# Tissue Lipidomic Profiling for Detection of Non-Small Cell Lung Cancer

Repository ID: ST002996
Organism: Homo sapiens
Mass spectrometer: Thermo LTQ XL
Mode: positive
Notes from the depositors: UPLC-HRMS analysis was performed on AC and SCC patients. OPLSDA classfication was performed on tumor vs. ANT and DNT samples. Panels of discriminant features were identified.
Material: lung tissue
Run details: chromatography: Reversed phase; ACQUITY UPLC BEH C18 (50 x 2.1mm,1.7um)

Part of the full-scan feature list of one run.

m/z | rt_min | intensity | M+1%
614.5002 | 3.96 | 1.1e6 | -
720.5189 | 3.96 | 1.0e6 | -
634.5160 | 3.96 | 7.1e5 | -
827.5237 | 3.96 | 7.0e5 | -
797.5181 | 3.96 | 5.6e5 | -
448.3907 | 3.98 | 3.5e6 | 27
795.5157 | 3.98 | 3.3e6 | -
862.5592 | 3.98 | 2.9e6 | 53
745.4999 | 3.98 | 1.7e6 | -
615.4990 | 3.98 | 1.6e6 | 33
672.4563 | 3.98 | 1.5e6 | 53
724.5240 | 3.98 | 1.3e6 | -
600.5555 | 3.98 | 1.3e6 | 36
845.5344 | 3.98 | 9.4e5 | -
610.4252 | 3.98 | 8.3e5 | -
817.4994 | 3.98 | 7.7e5 | -
502.4100 | 3.98 | 5.1e5 | -
869.5318 | 3.98 | 4.5e5 | -
165.0909 | 4.00 | 5.9e5 | -
678.4990 | 4.00 | 5.8e5 | -
582.4510 | 4.00 | 5.5e5 | -
664.4900 | 4.03 | 4.3e6 | 39
726.5063 | 4.03 | 3.6e6 | 36
453.3353 | 4.03 | 2.2e6 | 27
777.5061 | 4.03 | 1.8e6 | 62
836.6131 | 4.03 | 9.3e5 | -
806.5307 | 4.03 | 8.6e5 | 53
699.4781 | 4.03 | 5.1e5 | -
784.5837 | 4.05 | 5.0e6 | 51
445.3674 | 4.05 | 3.2e6 | 37
749.5550 | 4.05 | 1.5e6 | -
640.5147 | 4.05 | 1.4e6 | 66
414.4304 | 4.05 | 7.0e5 | -
451.3781 | 4.05 | 6.7e5 | -
700.5474 | 4.05 | 5.1e5 | -
850.5945 | 4.07 | 3.4e6 | 46
359.2577 | 4.09 | 7.1e5 | -
762.5987 | 4.09 | 6.3e5 | -
521.4564 | 4.09 | 6.1e5 | -
810.5997 | 4.11 | 7.8e6 | -
